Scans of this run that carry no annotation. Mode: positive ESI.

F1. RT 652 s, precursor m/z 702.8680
226.9505: 100% / 158.9640: 27%
184.0736: 23% / 362.9261: 11%
294.9405: 8% / 227.9523: 4%
184.0489: 3% / 430.9151: 3%

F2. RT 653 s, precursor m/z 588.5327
588.5343: 100% / 226.9507: 4%
332.2928: 3% / 282.2679: 3%
135.0037: 3% / 310.3311: 3%
308.2949: 2% / 310.3060: 2%
451.2134: 2% / 158.9647: 2%

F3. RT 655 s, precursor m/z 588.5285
588.5247: 100% / 310.3050: 5%
311.2953: 3% / 282.2755: 2%
332.2872: 2% / 304.2582: 1%
135.0034: 1% / 270.9850: 1%
176.0664: 1% / 430.4001: 1%
244.9742: 1% / 310.2445: 1%
181.0204: 1% / 264.2667: 1%

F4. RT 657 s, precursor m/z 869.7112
226.9491: 100% / 869.7117: 55%
362.9133: 19% / 867.6764: 17%
321.2342: 16% / 158.9615: 14%
613.4731: 13% / 200.9489: 13%
430.9072: 13% / 866.6809: 10%
317.2108: 9% / 549.4656: 9%
270.9885: 8% / 294.9255: 7%

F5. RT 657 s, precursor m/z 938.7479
226.9456: 100% / 362.9219: 27%
430.9176: 20% / 294.9387: 19%
869.7175: 19% / 158.9638: 14%
270.9691: 10% / 869.6484: 10%
870.7123: 10% / 200.9473: 9%
394.8593: 9% / 498.9012: 9%
107.9588: 8% / 392.8788: 7%

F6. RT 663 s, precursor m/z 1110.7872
226.9500: 100% / 430.9167: 66%
362.9135: 41% / 498.9038: 32%
566.8876: 25% / 702.8550: 19%
294.9464: 15% / 634.7935: 11%
226.8977: 11% / 634.8860: 11%
270.9846: 8% / 566.8307: 8%
158.9652: 8% / 297.0053: 8%

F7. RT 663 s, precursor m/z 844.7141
841.6917: 100% / 226.9483: 94%
842.6882: 70% / 362.9270: 26%
319.2188: 26% / 437.1855: 25%
291.1956: 21% / 613.4827: 21%
841.5923: 19% / 336.9163: 19%
321.2449: 18% / 270.9751: 17%
587.4625: 16% / 200.9503: 16%

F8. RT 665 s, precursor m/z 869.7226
869.7247: 100% / 226.9525: 44%
867.7050: 24% / 613.4845: 12%
158.9606: 11% / 319.2214: 11%
321.2390: 10% / 362.9270: 9%
866.6914: 7% / 611.4637: 7%
216.9217: 6% / 613.4158: 6%
270.9490: 6% / 430.9055: 6%

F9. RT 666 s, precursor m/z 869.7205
869.7198: 100% / 867.7069: 55%
226.9508: 49% / 867.6390: 24%
613.4805: 13% / 321.2339: 12%
319.2230: 11% / 158.9641: 11%
294.9369: 10% / 293.2086: 9%
615.5060: 8% / 320.2273: 7%
362.9237: 7% / 611.4642: 6%

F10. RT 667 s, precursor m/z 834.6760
226.9498: 100% / 834.6794: 51%
362.9240: 31% / 430.9185: 30%
158.9677: 20% / 294.9406: 12%
498.8681: 6% / 270.9774: 5%
290.9603: 4% / 362.8604: 4%
216.9206: 4% / 832.6849: 4%
359.0452: 4% / 218.9161: 4%

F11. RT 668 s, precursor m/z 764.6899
746.6825: 100% / 764.6818: 86%
747.6868: 73% / 716.6686: 64%
226.9495: 52% / 717.6824: 29%
763.1591: 23% / 698.6643: 21%
728.6813: 19% / 216.9235: 17%
728.6208: 17% / 264.2690: 17%
282.2826: 15% / 135.0027: 15%

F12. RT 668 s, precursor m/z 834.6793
226.9490: 100% / 834.6837: 42%
362.9283: 26% / 430.9141: 24%
294.9386: 14% / 158.9648: 10%
270.9784: 7% / 498.9116: 5%
216.9245: 5% / 769.6395: 4%
269.9875: 4% / 160.0435: 4%
420.8767: 3% / 493.9630: 3%

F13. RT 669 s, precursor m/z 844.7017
842.6966: 100% / 841.6851: 90%
844.7120: 85% / 319.2255: 47%
321.2280: 43% / 226.9540: 35%
226.9383: 34% / 291.1950: 32%
587.4678: 27% / 841.6034: 23%
158.9581: 23% / 613.4872: 20%
293.2078: 20% / 585.4582: 15%

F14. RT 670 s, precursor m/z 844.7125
841.6889: 100% / 842.6973: 60%
844.7062: 56% / 226.9517: 43%
291.1883: 20% / 200.9571: 15%
319.2253: 15% / 585.4282: 11%
613.4727: 9% / 362.9248: 9%
587.4602: 8% / 293.2086: 8%
586.4434: 8% / 184.0625: 8%

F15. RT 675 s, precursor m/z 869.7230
869.7199: 100% / 867.7034: 97%
226.9522: 25% / 319.2234: 19%
613.4889: 13% / 321.2357: 8%
611.4657: 8% / 362.9214: 8%
291.1857: 8% / 320.2286: 7%
293.2043: 6% / 158.9659: 5%
614.4656: 5% / 614.4980: 4%

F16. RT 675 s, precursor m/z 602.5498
602.5457: 100% / 226.9547: 9%
310.2893: 8% / 135.0036: 7%
158.9714: 5% / 387.2313: 5%
134.0207: 5% / 228.9551: 5%
226.9305: 5%

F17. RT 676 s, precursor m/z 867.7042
867.7072: 100% / 319.2242: 20%
291.1955: 18% / 226.9542: 15%
613.4805: 13% / 611.4592: 7%
612.4722: 6% / 614.4873: 6%
321.2374: 5% / 587.4509: 4%
611.3947: 4% / 320.2216: 4%
293.1905: 4% / 293.2076: 4%

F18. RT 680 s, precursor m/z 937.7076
226.9485: 100% / 869.7162: 55%
362.9193: 32% / 867.7055: 31%
868.6989: 26% / 870.7303: 20%
870.6806: 19% / 158.9654: 17%
430.8983: 12% / 528.8506: 10%
871.7195: 9% / 294.9344: 9%
430.8623: 7% / 270.9780: 7%

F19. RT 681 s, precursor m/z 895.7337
895.7411: 100% / 893.7347: 48%
226.9527: 27% / 319.2223: 25%
321.2322: 14% / 270.9814: 12%
613.4926: 11% / 352.8866: 7%
362.9344: 7% / 158.9650: 7%
216.9285: 7% / 639.4845: 6%
294.9468: 6% / 893.3757: 6%

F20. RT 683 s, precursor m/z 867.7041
867.7030: 100% / 319.2230: 19%
291.1910: 17% / 226.9537: 16%
613.4794: 13% / 611.4611: 8%
612.4730: 5% / 612.4311: 4%
320.2320: 4% / 158.9598: 3%
321.2298: 3% / 362.9259: 3%
614.4883: 3% / 293.1956: 3%

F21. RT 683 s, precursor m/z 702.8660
226.9524: 100% / 158.9639: 22%
184.0748: 11% / 362.9234: 8%
294.9382: 4% / 227.9554: 4%
430.9208: 3%

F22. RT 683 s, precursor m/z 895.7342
895.7380: 100% / 893.7249: 87%
319.2204: 32% / 226.9567: 22%
639.4951: 15% / 158.9656: 13%
352.8996: 11% / 321.2405: 9%
320.2037: 9% / 216.9129: 8%
613.4860: 8% / 135.0001: 8%
200.9433: 7% / 226.9253: 7%

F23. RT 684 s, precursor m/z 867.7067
867.7063: 100% / 319.2234: 24%
611.4691: 13% / 226.9505: 13%
291.1927: 13% / 613.4666: 6%
585.4517: 5% / 612.4642: 5%
158.9672: 4% / 587.4596: 4%
293.1861: 4% / 430.9192: 3%
320.2278: 3% / 614.4935: 3%

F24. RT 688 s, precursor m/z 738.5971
670.6122: 100% / 671.6172: 50%
226.9519: 39% / 672.6090: 13%
270.9844: 11% / 670.4883: 10%
158.9656: 8% / 200.9606: 7%
200.9395: 7% / 226.9137: 7%
532.9815: 6% / 670.4438: 6%
399.2270: 5% / 670.4037: 5%

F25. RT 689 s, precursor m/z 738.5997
670.6125: 100% / 226.9510: 73%
671.6121: 65% / 672.6166: 13%
463.2030: 8% / 158.9677: 7%
336.9410: 7% / 270.9748: 6%
673.6058: 6% / 294.9456: 5%
200.9399: 5% / 176.0546: 5%
243.9212: 5% / 602.5566: 5%

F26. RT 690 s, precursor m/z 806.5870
670.6057: 100% / 671.6143: 53%
226.9520: 52% / 158.9647: 27%
672.6267: 10% / 672.5931: 9%
362.9214: 8% / 670.4807: 8%
270.9799: 8% / 674.6172: 6%
394.8762: 6% / 135.0053: 5%
200.9590: 5% / 498.8990: 5%

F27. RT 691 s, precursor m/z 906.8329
226.9518: 100% / 362.9242: 38%
430.9109: 25% / 294.9348: 12%
158.9573: 8% / 498.8964: 6%
566.8968: 4% / 841.6824: 4%
841.7227: 4% / 294.9022: 4%
670.6186: 4% / 200.9551: 3%
841.6252: 3% / 162.0353: 3%

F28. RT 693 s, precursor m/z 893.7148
893.7195: 100% / 319.2157: 31%
637.4724: 13% / 291.1866: 12%
226.9437: 11% / 362.9216: 10%
613.4687: 10% / 639.4947: 10%
270.9811: 8% / 611.4418: 7%
639.4587: 6% / 638.4717: 6%
614.4938: 6% / 575.4905: 6%

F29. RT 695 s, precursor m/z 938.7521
226.9488: 100% / 362.9187: 27%
158.9612: 26% / 869.7132: 24%
430.9158: 24% / 867.7073: 23%
868.7087: 22% / 868.6679: 19%
294.9271: 13% / 870.6859: 11%
430.8633: 10% / 319.2148: 10%
291.1858: 9% / 566.8827: 8%

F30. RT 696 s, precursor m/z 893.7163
893.7275: 100% / 226.9498: 31%
319.2179: 26% / 637.4778: 15%
639.4921: 11% / 319.1714: 11%
320.2273: 10% / 158.9702: 8%
352.8825: 8% / 638.4811: 8%
613.4713: 7% / 613.4445: 7%
321.2281: 7% / 291.1939: 7%

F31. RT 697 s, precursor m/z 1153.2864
1153.2811: 100% / 1151.2792: 74%
226.9541: 36% / 1151.1985: 27%
362.9247: 14% / 270.9735: 13%
355.0685: 12% / 358.0708: 11%
336.9232: 10% / 474.9401: 10%
472.9026: 10% / 430.8997: 10%
359.0326: 9% / 373.0681: 8%

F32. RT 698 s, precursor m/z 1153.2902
1153.2853: 100% / 1151.2927: 88%
226.9499: 26% / 270.9777: 12%
474.9430: 11% / 355.0645: 9%
542.9345: 8% / 406.9622: 7%
431.0818: 7% / 608.8682: 7%
357.0713: 7% / 430.9097: 6%
429.0859: 6% / 226.9192: 5%

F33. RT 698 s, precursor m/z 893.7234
893.7251: 100% / 319.2270: 45%
226.9514: 27% / 320.2291: 15%
638.4882: 12% / 319.1793: 11%
611.4708: 11% / 637.4749: 9%
613.4745: 9% / 352.8981: 8%
158.9679: 8% / 362.9257: 7%
430.9193: 6% / 291.1963: 6%

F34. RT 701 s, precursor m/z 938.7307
226.9531: 100% / 362.9281: 28%
869.7199: 22% / 158.9676: 15%
867.7157: 14% / 430.9168: 11%
294.9494: 10% / 870.6888: 10%
868.7053: 9% / 498.9017: 8%
294.9245: 7% / 227.9565: 7%
135.0061: 6% / 459.8160: 6%

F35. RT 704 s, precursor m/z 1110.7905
430.9128: 100% / 226.9520: 95%
362.9273: 45% / 566.8835: 23%
498.9042: 21% / 431.9184: 15%
634.8724: 14% / 702.8626: 13%
158.9617: 11% / 702.7985: 9%
499.8888: 8% / 498.8497: 7%
566.8391: 7% / 906.8155: 7%

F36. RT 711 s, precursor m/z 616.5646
616.5620: 100% / 158.9559: 11%
310.3141: 11% / 276.9521: 6%
226.9309: 4% / 280.9980: 4%
307.2239: 4% / 135.0807: 3%

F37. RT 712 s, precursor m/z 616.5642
616.5645: 100% / 135.0070: 7%
310.2879: 5% / 310.3143: 4%
275.8516: 3% / 226.9429: 3%
158.9692: 3% / 206.8932: 3%
275.0272: 3%

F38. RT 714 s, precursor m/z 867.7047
867.7114: 100% / 226.9533: 33%
611.4684: 21% / 317.2047: 16%
362.9258: 15% / 291.1872: 10%
319.2353: 8% / 430.9034: 7%
612.4369: 6% / 158.9629: 6%
293.1951: 6% / 613.4727: 5%
270.9765: 5% / 176.0669: 5%

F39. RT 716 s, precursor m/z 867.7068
867.6988: 100% / 226.9473: 34%
291.1939: 18% / 319.2280: 13%
317.2224: 11% / 318.2122: 10%
430.9053: 9% / 611.4525: 9%
613.4852: 9% / 317.1903: 8%
291.1626: 8% / 362.9113: 8%
291.1393: 5% / 319.1341: 4%

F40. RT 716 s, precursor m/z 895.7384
893.7150: 100% / 895.7358: 74%
226.9470: 35% / 317.2030: 30%
319.2198: 21% / 362.9169: 13%
611.4551: 12% / 893.5566: 12%
200.9370: 11% / 320.2260: 10%
637.4439: 10% / 639.4873: 9%
158.9628: 9% / 270.9777: 9%

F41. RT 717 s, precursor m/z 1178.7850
226.9523: 100% / 430.9112: 73%
362.9225: 53% / 498.9055: 33%
566.8775: 33% / 634.8776: 26%
270.9810: 21% / 702.8758: 21%
770.8433: 15% / 703.8469: 11%
135.0040: 10% / 294.9253: 10%
704.8672: 9% / 158.9632: 8%

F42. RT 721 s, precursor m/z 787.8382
226.9545: 100% / 158.9624: 29%
243.9400: 19% / 294.9353: 13%
244.9728: 13% / 184.0712: 11%
379.9160: 10% / 430.9202: 9%
270.9792: 8% / 176.0354: 7%
176.0726: 7% / 378.9407: 7%
200.9502: 7% / 430.8919: 7%

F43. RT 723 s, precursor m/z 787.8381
226.9463: 100% / 158.9611: 52%
243.9382: 36% / 184.0699: 15%
244.9716: 14% / 362.9235: 12%
265.9624: 11% / 447.9143: 10%
379.9032: 10% / 310.9921: 9%
226.9127: 9% / 311.9104: 8%
601.4846: 7% / 270.9713: 7%

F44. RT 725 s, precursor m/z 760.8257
226.9527: 100% / 216.9207: 31%
200.9539: 24% / 158.9672: 16%
184.0726: 15% / 270.9831: 14%
336.9301: 12% / 218.9180: 11%
422.8804: 8% / 421.9045: 8%
362.9032: 8% / 284.9008: 7%
281.0200: 6% / 352.8969: 6%

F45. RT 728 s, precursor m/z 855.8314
226.9514: 100% / 158.9653: 25%
243.9362: 23% / 362.9201: 20%
200.9518: 15% / 379.9114: 15%
378.9245: 15% / 310.9363: 14%
311.9333: 13% / 270.9684: 11%
158.9388: 10% / 378.9015: 9%
294.9412: 9% / 447.9037: 9%

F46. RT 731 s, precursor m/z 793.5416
542.4903: 100% / 666.4787: 92%
725.5527: 85% / 667.4841: 45%
226.9479: 43% / 543.4912: 40%
726.5517: 31% / 146.9799: 30%
184.0725: 29% / 200.9473: 20%
666.3785: 17% / 668.4968: 15%
158.9634: 15% / 542.4180: 13%

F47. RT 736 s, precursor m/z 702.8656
226.9519: 100% / 184.0729: 57%
158.9637: 21% / 362.9271: 11%
430.9124: 5% / 294.9363: 5%
185.0766: 4% / 227.9552: 4%

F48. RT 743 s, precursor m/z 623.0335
623.0336: 100% / 540.0050: 86%
558.0191: 47% / 477.9889: 39%
455.9859: 29% / 393.9604: 22%
413.9721: 21% / 475.9945: 20%
415.9690: 18% / 541.0196: 15%
331.9588: 12% / 351.9593: 12%
289.9420: 11% / 333.9543: 11%

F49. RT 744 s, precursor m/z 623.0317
540.0049: 100% / 623.0305: 84%
558.0109: 32% / 477.9865: 30%
393.9650: 22% / 475.9876: 21%
413.9701: 14% / 455.9849: 12%
415.9706: 11% / 331.9495: 11%
541.0046: 8% / 457.9825: 8%
289.9465: 7% / 395.9691: 7%

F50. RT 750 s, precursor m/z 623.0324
623.0327: 100% / 540.0037: 100%
558.0136: 41% / 477.9874: 38%
393.9732: 20% / 475.9887: 20%
455.9889: 18% / 415.9727: 15%
413.9756: 12% / 540.9927: 11%
331.9537: 10% / 289.9451: 10%
125.9919: 7% / 353.9460: 6%

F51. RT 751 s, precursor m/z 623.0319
540.0077: 100% / 623.0333: 94%
477.9903: 33% / 558.0182: 32%
475.9919: 28% / 455.9873: 22%
393.9727: 20% / 413.9735: 16%
541.0058: 13% / 415.9751: 11%
331.9540: 9% / 351.9590: 9%
353.9551: 9% / 289.9464: 8%

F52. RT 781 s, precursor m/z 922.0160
922.0128: 100% / 677.9489: 5%
790.0267: 4%

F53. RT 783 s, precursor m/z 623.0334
540.0070: 100% / 623.0338: 95%
477.9893: 42% / 558.0177: 31%
393.9710: 26% / 475.9945: 23%
455.9887: 21% / 415.9711: 17%
413.9787: 14% / 541.0090: 14%
351.9572: 12% / 331.9543: 11%
353.9513: 7% / 289.9384: 6%

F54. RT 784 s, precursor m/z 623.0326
540.0067: 100% / 623.0323: 98%
558.0197: 44% / 477.9906: 44%
475.9929: 27% / 455.9872: 26%
393.9692: 23% / 415.9723: 17%
413.9779: 14% / 541.0056: 13%
331.9533: 12% / 539.9164: 9%
351.9595: 9% / 457.9810: 8%

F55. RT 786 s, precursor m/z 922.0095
922.0149: 100% / 301.1370: 6%
789.9767: 6% / 449.8988: 4%
446.8899: 4% / 194.9683: 4%

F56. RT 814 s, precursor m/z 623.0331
540.0065: 100% / 623.0312: 95%
477.9900: 39% / 558.0159: 36%
393.9720: 25% / 475.9934: 22%
413.9781: 16% / 455.9870: 15%
415.9669: 12% / 331.9526: 12%
541.0054: 10% / 351.9583: 9%
353.9535: 6% / 373.9626: 6%

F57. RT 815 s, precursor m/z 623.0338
540.0049: 100% / 623.0323: 95%
477.9896: 38% / 558.0176: 33%
475.9933: 23% / 393.9688: 23%
455.9868: 22% / 413.9760: 17%
415.9699: 13% / 331.9462: 11%
541.0034: 11% / 457.9806: 8%
351.9588: 7% / 353.9563: 6%

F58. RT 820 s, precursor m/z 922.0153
301.1561: 100% / 790.0015: 89%
418.8602: 83%

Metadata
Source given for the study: animalia
Acquired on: maXis
Preparation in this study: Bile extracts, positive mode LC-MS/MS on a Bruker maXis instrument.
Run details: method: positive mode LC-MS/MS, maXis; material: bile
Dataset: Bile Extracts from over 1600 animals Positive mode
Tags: Bile Acids, Animals, Bile Salts
Repository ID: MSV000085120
